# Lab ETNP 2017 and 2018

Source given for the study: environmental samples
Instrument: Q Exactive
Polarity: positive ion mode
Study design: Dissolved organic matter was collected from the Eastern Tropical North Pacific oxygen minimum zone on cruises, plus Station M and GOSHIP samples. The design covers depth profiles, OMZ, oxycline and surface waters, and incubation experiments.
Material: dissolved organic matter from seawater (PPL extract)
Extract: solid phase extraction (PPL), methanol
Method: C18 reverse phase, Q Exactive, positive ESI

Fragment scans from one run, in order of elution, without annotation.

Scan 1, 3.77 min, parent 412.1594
(271.097; 29)
(285.112; 39)
(303.123; 31)
(313.108; 31)
(331.118; 65)
(334.130; 30)
(348.108; 32)
(349.130; 63)
(359.113; 64)
(359.150; 36)
(377.124; 100)
(377.161; 32)
(394.153; 64)
(395.132; 86)

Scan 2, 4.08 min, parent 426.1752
(285.112; 33)
(299.128; 36)
(327.123; 38)
(331.117; 34)
(345.133; 71)
(363.147; 50)
(373.128; 70)
(390.120; 31)
(390.164; 31)
(391.140; 100)
(408.129; 38)
(408.173; 37)
(409.152; 88)
(426.172; 65)

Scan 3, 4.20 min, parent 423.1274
(227.107; 16)
(257.118; 16)
(299.129; 17)
(327.125; 15)
(341.140; 18)
(345.134; 16)
(359.109; 15)
(359.152; 20)
(377.121; 16)
(387.148; 24)
(391.151; 24)
(405.120; 25)
(405.167; 43)
(423.127; 100)

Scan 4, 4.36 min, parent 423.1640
(253.122; 23)
(285.113; 24)
(299.129; 22)
(313.108; 25)
(327.124; 24)
(341.140; 35)
(345.137; 27)
(359.110; 26)
(359.151; 33)
(387.146; 37)
(391.149; 28)
(405.119; 28)
(405.164; 46)
(423.169; 100)

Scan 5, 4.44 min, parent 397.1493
(201.091; 39)
(227.106; 47)
(245.117; 46)
(259.097; 42)
(273.113; 58)
(287.128; 58)
(301.107; 53)
(315.123; 61)
(319.119; 54)
(333.134; 70)
(361.128; 72)
(365.131; 43)
(379.140; 70)
(397.152; 100)

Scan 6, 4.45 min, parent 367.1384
(201.091; 28)
(215.107; 34)
(243.102; 39)
(257.117; 36)
(275.128; 35)
(285.112; 35)
(289.108; 33)
(303.123; 53)
(321.135; 43)
(331.118; 41)
(335.121; 27)
(349.131; 60)
(349.170; 29)
(367.141; 100)

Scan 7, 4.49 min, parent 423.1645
(299.128; 26)
(313.108; 26)
(313.144; 23)
(327.123; 27)
(341.139; 28)
(345.134; 23)
(359.109; 25)
(359.153; 31)
(373.135; 23)
(387.147; 38)
(391.151; 23)
(405.118; 24)
(405.163; 53)
(423.169; 100)

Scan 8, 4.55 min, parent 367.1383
(201.091; 35)
(215.107; 47)
(229.122; 38)
(243.101; 46)
(257.117; 44)
(261.113; 40)
(275.128; 39)
(285.112; 40)
(289.108; 40)
(303.123; 70)
(321.135; 48)
(331.118; 47)
(349.131; 79)
(367.141; 100)

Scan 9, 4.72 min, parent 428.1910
(273.112; 32)
(287.128; 40)
(301.144; 31)
(315.123; 42)
(329.138; 45)
(333.134; 40)
(347.112; 47)
(347.149; 58)
(365.123; 47)
(365.161; 40)
(375.144; 75)
(393.116; 61)
(393.155; 100)
(411.173; 50)

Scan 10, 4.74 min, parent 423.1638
(253.122; 36)
(257.117; 32)
(281.117; 35)
(285.112; 33)
(299.128; 32)
(313.144; 31)
(327.124; 35)
(341.139; 41)
(345.135; 37)
(359.150; 48)
(387.143; 33)
(405.117; 31)
(405.159; 57)
(423.169; 100)

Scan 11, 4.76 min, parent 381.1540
(215.107; 38)
(229.122; 38)
(257.117; 47)
(271.133; 43)
(275.128; 32)
(285.112; 38)
(289.144; 32)
(299.128; 50)
(303.124; 45)
(317.139; 69)
(335.150; 41)
(345.134; 51)
(363.146; 69)
(381.157; 100)

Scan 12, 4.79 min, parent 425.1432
(227.106; 24)
(255.102; 24)
(287.126; 24)
(301.105; 23)
(315.121; 33)
(329.137; 26)
(343.115; 23)
(343.152; 22)
(347.111; 29)
(361.126; 34)
(389.115; 25)
(389.166; 23)
(407.127; 41)
(425.140; 100)

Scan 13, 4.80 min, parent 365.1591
(199.111; 47)
(215.107; 46)
(227.107; 52)
(241.123; 50)
(259.132; 48)
(273.113; 54)
(283.133; 46)
(287.129; 60)
(301.144; 84)
(319.118; 51)
(319.156; 51)
(329.139; 59)
(347.114; 53)
(347.151; 100)

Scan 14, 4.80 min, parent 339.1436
(173.096; 61)
(187.111; 63)
(201.091; 50)
(215.107; 77)
(229.123; 59)
(233.116; 46)
(247.132; 47)
(257.117; 55)
(261.113; 64)
(275.128; 100)
(293.139; 65)
(303.123; 65)
(321.135; 92)
(339.147; 84)

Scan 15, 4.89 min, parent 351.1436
(157.101; 28)
(199.112; 30)
(217.122; 28)
(227.107; 36)
(241.122; 30)
(245.117; 37)
(259.132; 32)
(269.117; 30)
(273.113; 33)
(287.128; 52)
(305.139; 44)
(315.123; 37)
(333.135; 58)
(351.148; 100)

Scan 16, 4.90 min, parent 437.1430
(267.138; 57)
(299.128; 55)
(313.110; 53)
(313.141; 57)
(327.123; 52)
(341.140; 56)
(345.135; 55)
(355.156; 52)
(373.126; 62)
(373.169; 66)
(391.134; 54)
(401.163; 72)
(419.135; 100)
(419.184; 90)

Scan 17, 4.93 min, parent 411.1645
(227.107; 80)
(231.101; 59)
(241.123; 57)
(269.117; 72)
(273.112; 59)
(287.128; 82)
(301.108; 59)
(301.144; 56)
(315.123; 79)
(329.139; 80)
(333.134; 67)
(347.149; 82)
(375.144; 81)
(393.159; 100)

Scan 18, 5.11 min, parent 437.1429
(227.107; 77)
(241.122; 76)
(257.116; 72)
(267.137; 71)
(285.113; 76)
(299.128; 80)
(313.144; 72)
(341.139; 81)
(355.155; 78)
(359.148; 81)
(373.168; 91)
(401.164; 75)
(419.133; 93)
(419.180; 100)

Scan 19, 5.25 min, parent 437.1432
(227.107; 50)
(267.138; 55)
(285.112; 53)
(299.128; 57)
(313.107; 58)
(313.144; 70)
(327.128; 52)
(327.157; 57)
(341.139; 73)
(355.154; 61)
(359.152; 65)
(373.168; 77)
(401.164; 67)
(419.179; 100)

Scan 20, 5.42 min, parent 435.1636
(253.123; 39)
(283.133; 44)
(297.112; 38)
(311.128; 59)
(325.143; 42)
(329.139; 42)
(339.122; 36)
(343.156; 38)
(357.134; 41)
(371.149; 55)
(389.158; 47)
(399.139; 40)
(403.140; 38)
(417.153; 100)

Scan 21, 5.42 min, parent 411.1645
(215.107; 60)
(227.106; 77)
(245.118; 59)
(255.102; 62)
(269.117; 81)
(273.112; 70)
(287.128; 82)
(301.144; 78)
(315.123; 95)
(329.138; 75)
(333.133; 100)
(347.149; 81)
(375.143; 68)
(393.155; 94)

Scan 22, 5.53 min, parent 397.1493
(231.102; 57)
(245.117; 48)
(259.096; 47)
(259.133; 45)
(273.112; 63)
(287.128; 48)
(301.107; 50)
(301.143; 43)
(315.122; 44)
(315.159; 49)
(319.118; 59)
(333.133; 61)
(379.134; 65)
(397.143; 100)

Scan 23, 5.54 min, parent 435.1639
(283.133; 10)
(297.149; 8)
(311.128; 9)
(325.144; 9)
(329.139; 9)
(339.123; 8)
(353.138; 8)
(357.133; 9)
(371.147; 11)
(375.146; 8)
(389.158; 10)
(399.138; 8)
(417.151; 19)
(435.170; 100)

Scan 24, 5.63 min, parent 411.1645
(227.107; 64)
(241.123; 78)
(269.117; 69)
(273.112; 58)
(287.128; 97)
(301.144; 67)
(315.123; 100)
(329.138; 60)
(333.134; 86)
(347.149; 75)
(361.129; 58)
(365.162; 59)
(375.141; 67)
(393.153; 84)

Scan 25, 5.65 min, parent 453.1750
(241.123; 74)
(269.117; 67)
(283.133; 77)
(297.112; 63)
(311.127; 81)
(315.122; 76)
(329.138; 61)
(343.154; 64)
(357.133; 73)
(371.149; 68)
(375.145; 72)
(389.161; 100)
(417.146; 65)
(435.165; 86)

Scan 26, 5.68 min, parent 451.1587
(227.107; 9)
(239.107; 9)
(281.116; 10)
(283.132; 11)
(285.111; 10)
(313.142; 10)
(327.121; 11)
(327.158; 9)
(355.116; 9)
(373.123; 10)
(387.139; 11)
(419.129; 10)
(433.138; 15)
(451.155; 100)

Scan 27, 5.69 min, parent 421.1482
(269.115; 10)
(283.130; 11)
(297.110; 9)
(325.141; 9)
(343.118; 9)
(343.155; 10)
(357.133; 10)
(357.171; 11)
(375.141; 11)
(385.165; 11)
(389.120; 9)
(403.128; 13)
(403.173; 11)
(421.143; 100)

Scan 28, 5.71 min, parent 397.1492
(189.091; 46)
(227.107; 50)
(231.102; 49)
(245.117; 55)
(273.112; 63)
(301.107; 55)
(315.159; 47)
(319.117; 65)
(333.133; 57)
(351.142; 46)
(361.166; 50)
(379.132; 54)
(379.182; 51)
(397.146; 100)

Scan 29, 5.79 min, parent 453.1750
(227.107; 22)
(241.122; 20)
(269.118; 22)
(283.133; 24)
(297.143; 21)
(311.127; 22)
(315.122; 20)
(329.138; 23)
(357.134; 25)
(375.143; 25)
(389.160; 24)
(417.150; 21)
(435.161; 29)
(453.182; 100)

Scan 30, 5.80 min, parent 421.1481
(227.107; 10)
(283.133; 10)
(297.112; 9)
(297.149; 13)
(315.159; 9)
(325.144; 13)
(329.139; 9)
(339.159; 10)
(343.155; 11)
(357.171; 13)
(385.166; 10)
(403.136; 12)
(403.182; 17)
(421.147; 100)

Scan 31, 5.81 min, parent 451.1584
(295.131; 10)
(299.127; 9)
(309.147; 8)
(327.128; 10)
(327.151; 10)
(341.137; 9)
(373.123; 9)
(387.137; 10)
(387.188; 9)
(415.177; 11)
(419.127; 9)
(433.137; 13)
(433.198; 10)
(451.155; 100)

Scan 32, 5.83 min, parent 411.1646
(227.108; 53)
(269.117; 58)
(273.113; 50)
(287.128; 74)
(301.107; 50)
(301.144; 47)
(305.139; 46)
(315.123; 73)
(329.138; 53)
(333.134; 78)
(347.149; 74)
(375.142; 46)
(393.153; 71)
(411.171; 100)

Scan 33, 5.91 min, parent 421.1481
(241.123; 10)
(283.133; 11)
(297.112; 10)
(297.149; 12)
(315.159; 9)
(325.144; 10)
(329.139; 9)
(343.154; 11)
(357.171; 13)
(375.184; 9)
(385.166; 10)
(403.137; 12)
(403.181; 16)
(421.146; 100)

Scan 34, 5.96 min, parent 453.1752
(227.107; 19)
(241.123; 21)
(269.117; 20)
(283.133; 20)
(297.112; 23)
(311.128; 23)
(315.123; 19)
(329.138; 24)
(357.132; 24)
(375.141; 20)
(389.158; 20)
(403.138; 21)
(435.159; 24)
(453.180; 100)

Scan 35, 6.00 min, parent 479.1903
(109.065; 17)
(175.075; 14)
(227.107; 16)
(253.122; 14)
(295.133; 14)
(323.128; 14)
(327.159; 13)
(337.144; 16)
(355.155; 15)
(383.148; 15)
(415.177; 14)
(447.171; 13)
(461.179; 25)
(479.195; 100)

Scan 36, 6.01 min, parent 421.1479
(227.106; 10)
(241.122; 10)
(269.119; 10)
(269.153; 10)
(283.133; 10)
(297.149; 13)
(325.143; 10)
(343.154; 11)
(357.170; 15)
(375.184; 10)
(385.165; 14)
(403.136; 11)
(403.180; 19)
(421.146; 100)

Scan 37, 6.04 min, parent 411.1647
(227.107; 51)
(229.122; 51)
(241.123; 57)
(245.117; 49)
(273.112; 58)
(287.128; 85)
(301.143; 54)
(315.122; 74)
(333.133; 84)
(347.149; 65)
(361.128; 53)
(375.140; 49)
(393.153; 67)
(411.168; 100)

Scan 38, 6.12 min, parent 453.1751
(227.107; 19)
(269.118; 21)
(283.133; 20)
(311.128; 24)
(315.123; 22)
(329.139; 33)
(357.132; 27)
(357.168; 18)
(371.189; 19)
(375.141; 25)
(389.156; 18)
(403.135; 17)
(435.157; 24)
(453.179; 100)

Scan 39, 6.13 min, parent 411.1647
(199.112; 44)
(227.107; 48)
(241.123; 46)
(245.116; 47)
(269.118; 46)
(273.112; 52)
(287.128; 50)
(301.144; 45)
(315.122; 57)
(333.133; 62)
(347.148; 55)
(361.128; 46)
(393.150; 43)
(411.168; 100)

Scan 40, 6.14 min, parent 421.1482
(241.122; 10)
(255.138; 11)
(269.119; 10)
(283.133; 12)
(297.149; 12)
(311.164; 10)
(315.159; 11)
(325.143; 12)
(343.155; 14)
(357.170; 16)
(371.151; 10)
(385.165; 14)
(403.178; 19)
(421.147; 100)

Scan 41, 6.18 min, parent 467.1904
(189.092; 70)
(255.102; 73)
(255.137; 70)
(297.112; 70)
(297.149; 82)
(311.128; 88)
(325.143; 100)
(329.139; 73)
(343.153; 70)
(371.149; 87)
(385.164; 82)
(389.161; 94)
(403.177; 90)
(449.181; 85)

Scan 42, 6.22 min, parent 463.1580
(109.065; 52)
(241.122; 54)
(265.123; 51)
(307.133; 55)
(325.144; 63)
(339.159; 72)
(367.154; 53)
(381.171; 69)
(385.168; 63)
(399.183; 76)
(427.171; 71)
(431.174; 53)
(445.143; 60)
(445.192; 100)

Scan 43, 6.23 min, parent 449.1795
(237.128; 54)
(241.122; 61)
(279.139; 53)
(283.133; 57)
(311.128; 62)
(325.144; 91)
(353.137; 65)
(367.153; 59)
(371.149; 63)
(385.162; 69)
(403.175; 72)
(413.154; 56)
(417.157; 69)
(431.164; 100)

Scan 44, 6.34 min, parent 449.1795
(241.122; 48)
(265.123; 47)
(279.139; 46)
(283.133; 44)
(297.149; 48)
(311.128; 51)
(325.143; 58)
(339.159; 44)
(353.138; 66)
(371.149; 56)
(385.161; 57)
(413.206; 44)
(417.156; 47)
(431.167; 100)

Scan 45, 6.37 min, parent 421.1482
(173.096; 12)
(255.138; 12)
(269.153; 11)
(283.133; 11)
(297.149; 20)
(315.159; 15)
(325.143; 16)
(329.138; 12)
(339.159; 13)
(343.155; 18)
(357.170; 19)
(385.164; 16)
(403.178; 24)
(421.146; 100)

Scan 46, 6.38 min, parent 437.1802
(225.128; 56)
(239.144; 50)
(253.123; 60)
(267.139; 57)
(271.133; 53)
(295.133; 52)
(299.128; 76)
(313.143; 100)
(327.160; 53)
(341.139; 69)
(359.149; 82)
(373.164; 77)
(405.156; 57)
(419.165; 80)

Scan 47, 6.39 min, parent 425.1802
(227.107; 65)
(241.123; 54)
(255.102; 52)
(269.117; 54)
(287.128; 65)
(301.144; 76)
(315.123; 55)
(319.153; 50)
(329.138; 83)
(347.149; 100)
(361.165; 51)
(375.145; 55)
(407.170; 55)
(425.183; 89)

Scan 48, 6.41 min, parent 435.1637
(269.117; 7)
(297.148; 8)
(311.128; 8)
(311.163; 9)
(339.159; 8)
(343.154; 8)
(353.174; 9)
(357.133; 8)
(357.170; 8)
(371.187; 10)
(399.185; 8)
(417.143; 11)
(417.201; 11)
(435.162; 100)

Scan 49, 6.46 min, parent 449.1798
(265.122; 8)
(283.133; 9)
(297.148; 8)
(311.128; 10)
(325.143; 10)
(371.147; 9)
(385.160; 9)
(389.157; 9)
(403.173; 9)
(413.151; 9)
(417.159; 8)
(431.162; 14)
(431.213; 9)
(449.186; 100)

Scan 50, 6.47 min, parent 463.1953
(123.081; 14)
(135.080; 14)
(157.101; 15)
(173.096; 15)
(239.107; 14)
(283.133; 13)
(339.159; 16)
(367.155; 19)
(385.168; 16)
(399.180; 18)
(417.191; 14)
(427.170; 15)
(445.186; 24)
(463.201; 100)

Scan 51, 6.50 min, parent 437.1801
(253.123; 71)
(267.138; 59)
(271.133; 60)
(295.132; 63)
(299.128; 83)
(313.144; 93)
(327.159; 63)
(331.154; 61)
(341.139; 79)
(359.150; 90)
(373.164; 76)
(401.153; 64)
(405.159; 73)
(419.166; 100)

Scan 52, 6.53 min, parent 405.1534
(253.123; 8)
(267.138; 8)
(281.118; 9)
(285.149; 7)
(299.128; 9)
(299.165; 8)
(327.127; 7)
(327.155; 8)
(341.176; 9)
(359.188; 9)
(369.171; 8)
(387.135; 9)
(387.184; 14)
(405.152; 100)

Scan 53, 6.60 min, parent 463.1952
(107.086; 13)
(173.096; 13)
(197.096; 12)
(265.122; 12)
(279.142; 14)
(325.144; 14)
(339.159; 18)
(353.175; 13)
(367.154; 14)
(385.166; 15)
(399.180; 13)
(431.173; 13)
(445.187; 16)
(463.202; 100)

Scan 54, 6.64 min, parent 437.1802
(243.137; 13)
(253.123; 15)
(271.133; 15)
(285.149; 15)
(299.129; 15)
(313.143; 18)
(327.160; 13)
(341.138; 15)
(359.149; 15)
(373.163; 15)
(377.160; 13)
(405.154; 15)
(419.165; 16)
(437.186; 100)

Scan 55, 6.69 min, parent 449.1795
(173.096; 6)
(269.118; 7)
(283.133; 9)
(297.149; 7)
(325.143; 7)
(339.159; 7)
(367.192; 7)
(371.147; 8)
(389.158; 6)
(403.171; 6)
(413.202; 9)
(417.155; 7)
(431.163; 12)
(449.183; 100)

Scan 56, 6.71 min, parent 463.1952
(109.065; 13)
(123.080; 11)
(135.080; 12)
(173.096; 13)
(251.145; 12)
(297.149; 11)
(339.159; 16)
(367.151; 13)
(385.165; 13)
(399.179; 13)
(427.173; 11)
(431.176; 12)
(445.185; 22)
(463.199; 100)

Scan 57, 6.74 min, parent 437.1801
(109.065; 14)
(157.101; 14)
(239.107; 14)
(253.123; 15)
(299.128; 19)
(313.143; 15)
(341.138; 19)
(359.149; 19)
(373.162; 15)
(373.206; 14)
(387.141; 14)
(405.154; 14)
(419.165; 25)
(437.185; 100)

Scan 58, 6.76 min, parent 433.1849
(107.085; 50)
(145.101; 48)
(225.127; 46)
(253.124; 48)
(267.138; 46)
(281.154; 50)
(295.133; 53)
(309.149; 57)
(327.160; 66)
(355.157; 60)
(369.169; 73)
(373.165; 59)
(401.163; 55)
(415.172; 100)

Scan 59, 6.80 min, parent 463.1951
(109.065; 12)
(119.086; 12)
(123.081; 13)
(135.080; 12)
(199.111; 12)
(255.137; 11)
(293.154; 11)
(307.132; 11)
(325.143; 11)
(367.155; 12)
(385.164; 17)
(427.169; 12)
(445.180; 20)
(463.200; 100)

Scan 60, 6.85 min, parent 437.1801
(225.128; 13)
(241.122; 13)
(257.117; 13)
(271.133; 15)
(285.149; 13)
(299.128; 18)
(313.144; 18)
(341.138; 17)
(341.175; 15)
(359.149; 16)
(373.163; 14)
(405.153; 13)
(419.164; 22)
(437.184; 100)

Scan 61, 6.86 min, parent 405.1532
(267.138; 9)
(281.122; 9)
(281.151; 11)
(285.149; 9)
(299.164; 9)
(309.149; 8)
(327.159; 11)
(341.175; 13)
(345.168; 9)
(359.187; 9)
(369.170; 11)
(387.136; 8)
(387.182; 19)
(405.152; 100)

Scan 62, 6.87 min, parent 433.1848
(119.086; 37)
(225.128; 40)
(267.138; 38)
(281.154; 41)
(295.133; 41)
(309.149; 44)
(313.145; 37)
(327.160; 51)
(355.154; 67)
(369.166; 50)
(369.211; 38)
(387.179; 44)
(401.163; 44)
(415.171; 100)

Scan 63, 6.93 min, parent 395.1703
(157.101; 31)
(215.107; 34)
(229.123; 44)
(257.117; 46)
(271.133; 47)
(285.149; 34)
(289.144; 37)
(299.128; 43)
(317.138; 58)
(331.154; 55)
(345.133; 35)
(363.144; 32)
(377.156; 50)
(395.173; 100)

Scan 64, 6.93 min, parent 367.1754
(173.096; 64)
(187.112; 64)
(201.091; 65)
(215.107; 57)
(229.123; 80)
(243.139; 86)
(261.149; 56)
(271.133; 80)
(275.128; 59)
(289.144; 89)
(303.159; 100)
(321.170; 70)
(331.154; 72)
(349.165; 99)

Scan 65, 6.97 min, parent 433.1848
(107.085; 58)
(119.085; 53)
(157.102; 50)
(267.138; 57)
(281.154; 60)
(295.133; 52)
(309.149; 56)
(313.144; 49)
(355.154; 86)
(369.170; 72)
(373.165; 50)
(387.177; 52)
(415.170; 100)
(415.215; 55)

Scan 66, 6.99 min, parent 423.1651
(257.118; 14)
(271.131; 14)
(285.147; 18)
(299.127; 14)
(299.162; 17)
(303.121; 14)
(327.158; 18)
(345.139; 14)
(359.185; 15)
(373.168; 14)
(387.178; 15)
(391.134; 18)
(405.198; 18)
(423.160; 100)

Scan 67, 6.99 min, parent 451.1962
(171.117; 24)
(173.097; 22)
(211.112; 24)
(267.138; 21)
(295.133; 26)
(299.128; 21)
(309.148; 24)
(327.160; 22)
(359.148; 22)
(373.165; 25)
(401.159; 23)
(415.173; 26)
(433.184; 36)
(451.199; 100)

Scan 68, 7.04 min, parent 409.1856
(229.122; 50)
(243.138; 54)
(253.123; 46)
(271.133; 56)
(285.148; 66)
(299.128; 46)
(313.144; 84)
(331.154; 68)
(345.170; 65)
(359.149; 42)
(373.164; 41)
(377.160; 42)
(391.175; 63)
(409.188; 100)

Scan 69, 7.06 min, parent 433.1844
(107.086; 47)
(147.081; 48)
(281.154; 46)
(295.133; 54)
(309.148; 45)
(327.159; 48)
(337.142; 45)
(355.154; 77)
(369.168; 67)
(373.165; 53)
(387.179; 59)
(401.160; 56)
(415.170; 100)
(415.215; 45)

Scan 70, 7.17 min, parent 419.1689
(157.101; 6)
(239.143; 6)
(267.137; 7)
(281.153; 9)
(295.132; 9)
(295.168; 6)
(323.163; 6)
(341.142; 8)
(341.172; 8)
(355.190; 8)
(373.162; 7)
(401.150; 12)
(401.204; 11)
(419.167; 100)

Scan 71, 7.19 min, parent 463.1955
(95.086; 61)
(107.086; 76)
(119.086; 69)
(133.101; 69)
(157.101; 63)
(211.112; 68)
(279.138; 75)
(325.144; 78)
(357.169; 65)
(367.153; 68)
(385.163; 78)
(431.170; 100)
(445.177; 89)
(445.230; 62)

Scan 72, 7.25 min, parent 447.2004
(95.086; 13)
(121.101; 12)
(157.102; 12)
(295.169; 13)
(309.149; 15)
(323.165; 13)
(341.176; 14)
(351.159; 14)
(369.170; 17)
(383.185; 16)
(401.198; 15)
(415.179; 13)
(429.192; 28)
(447.207; 100)

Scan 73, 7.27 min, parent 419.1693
(253.123; 7)
(295.132; 6)
(295.168; 7)
(313.142; 7)
(313.179; 6)
(341.139; 7)
(355.189; 9)
(359.147; 6)
(373.206; 7)
(383.188; 7)
(387.140; 8)
(401.148; 10)
(401.203; 11)
(419.166; 100)

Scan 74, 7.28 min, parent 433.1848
(159.081; 6)
(173.097; 6)
(253.124; 6)
(295.133; 6)
(309.149; 7)
(327.159; 6)
(355.155; 9)
(369.166; 6)
(387.175; 7)
(397.210; 6)
(401.158; 7)
(415.167; 10)
(415.213; 8)
(433.189; 100)

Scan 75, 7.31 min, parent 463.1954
(105.070; 66)
(107.086; 72)
(109.065; 79)
(119.086; 68)
(145.101; 82)
(157.102; 64)
(175.075; 64)
(199.112; 68)
(325.144; 64)
(339.159; 66)
(381.207; 71)
(385.163; 91)
(431.172; 100)
(445.182; 83)

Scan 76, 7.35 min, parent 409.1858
(211.112; 59)
(243.138; 75)
(271.133; 68)
(285.148; 80)
(289.144; 59)
(299.128; 57)
(313.144; 90)
(331.154; 100)
(345.170; 66)
(349.164; 51)
(359.148; 71)
(373.161; 60)
(377.161; 52)
(391.174; 97)

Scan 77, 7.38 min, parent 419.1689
(253.123; 7)
(267.138; 7)
(281.119; 7)
(295.169; 8)
(313.144; 7)
(313.180; 7)
(341.142; 7)
(341.174; 8)
(355.191; 11)
(373.202; 7)
(383.185; 8)
(401.149; 8)
(401.202; 11)
(419.168; 100)

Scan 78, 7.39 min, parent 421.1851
(157.102; 11)
(241.122; 12)
(255.139; 13)
(269.154; 12)
(283.133; 14)
(297.149; 16)
(315.159; 15)
(325.143; 13)
(343.154; 19)
(361.166; 12)
(375.177; 11)
(389.156; 11)
(403.173; 21)
(421.189; 100)

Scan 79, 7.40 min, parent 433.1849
(107.086; 6)
(157.101; 6)
(199.111; 6)
(253.123; 7)
(267.138; 7)
(295.133; 6)
(295.169; 7)
(309.148; 7)
(327.160; 8)
(355.153; 10)
(373.164; 7)
(401.161; 6)
(415.169; 14)
(433.188; 100)

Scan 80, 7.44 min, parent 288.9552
(98.984; 100)
(125.000; 71)
(145.102; 6)
(160.977; 29)
(162.973; 56)
(188.989; 7)
(224.966; 51)
(226.180; 37)
(226.963; 24)
(229.122; 7)
(243.138; 8)
(271.134; 7)
(271.168; 6)
(288.956; 38)

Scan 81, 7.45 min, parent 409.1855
(119.085; 58)
(157.101; 56)
(243.138; 64)
(253.123; 58)
(271.133; 68)
(285.149; 89)
(299.128; 69)
(303.159; 57)
(313.143; 100)
(331.154; 100)
(345.171; 58)
(359.149; 81)
(377.161; 63)
(391.174; 95)

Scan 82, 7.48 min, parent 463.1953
(107.086; 10)
(119.086; 8)
(161.096; 8)
(173.096; 8)
(215.107; 8)
(255.138; 8)
(307.132; 9)
(325.144; 8)
(339.159; 9)
(385.165; 8)
(403.175; 8)
(431.169; 10)
(445.175; 10)
(463.201; 100)

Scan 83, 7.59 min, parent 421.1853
(107.085; 13)
(227.106; 13)
(255.139; 12)
(269.154; 13)
(283.133; 14)
(297.149; 13)
(315.159; 13)
(325.144; 15)
(343.154; 24)
(357.171; 14)
(371.149; 14)
(389.159; 16)
(403.170; 25)
(421.189; 100)

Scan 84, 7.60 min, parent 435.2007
(107.086; 18)
(119.085; 20)
(145.101; 19)
(157.102; 20)
(255.138; 20)
(283.134; 19)
(297.149; 22)
(311.164; 22)
(339.160; 24)
(343.155; 20)
(357.171; 35)
(371.185; 19)
(417.190; 33)
(435.205; 100)

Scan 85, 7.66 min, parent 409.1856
(157.101; 55)
(229.122; 59)
(243.138; 68)
(257.117; 57)
(271.133; 88)
(285.149; 80)
(299.128; 69)
(303.159; 57)
(313.143; 100)
(317.138; 60)
(331.154; 96)
(359.148; 82)
(377.159; 71)
(391.174; 62)

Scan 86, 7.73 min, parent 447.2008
(107.086; 70)
(109.065; 67)
(133.101; 67)
(173.096; 66)
(209.132; 70)
(281.154; 73)
(295.169; 69)
(323.164; 73)
(341.175; 67)
(351.159; 68)
(369.170; 100)
(401.197; 83)
(415.176; 80)
(429.185; 99)

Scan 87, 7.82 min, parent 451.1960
(119.086; 11)
(123.080; 16)
(157.101; 14)
(173.096; 14)
(187.112; 13)
(225.128; 12)
(253.123; 11)
(267.138; 12)
(337.181; 11)
(341.175; 12)
(355.155; 12)
(373.162; 14)
(419.168; 16)
(451.200; 100)

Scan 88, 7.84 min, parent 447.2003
(95.049; 57)
(107.085; 49)
(121.101; 49)
(123.080; 55)
(161.096; 54)
(189.091; 50)
(215.107; 48)
(295.171; 57)
(309.148; 59)
(341.174; 54)
(351.159; 52)
(369.169; 81)
(411.180; 52)
(429.184; 100)

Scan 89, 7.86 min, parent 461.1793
(81.070; 50)
(95.086; 50)
(107.085; 55)
(119.086; 60)
(149.096; 60)
(159.117; 55)
(183.117; 58)
(309.148; 51)
(323.164; 53)
(337.180; 57)
(365.175; 58)
(383.185; 53)
(429.191; 63)
(443.210; 100)

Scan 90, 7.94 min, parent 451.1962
(105.070; 12)
(107.086; 12)
(109.065; 13)
(123.080; 11)
(133.101; 12)
(175.112; 11)
(179.106; 10)
(187.112; 10)
(215.107; 11)
(253.123; 11)
(313.143; 11)
(355.153; 12)
(419.169; 11)
(451.201; 100)

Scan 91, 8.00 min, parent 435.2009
(109.065; 52)
(119.086; 54)
(297.149; 70)
(301.143; 56)
(311.164; 66)
(315.159; 60)
(339.159; 58)
(357.170; 100)
(371.186; 53)
(375.181; 59)
(385.160; 63)
(399.180; 55)
(403.179; 65)
(417.189; 79)
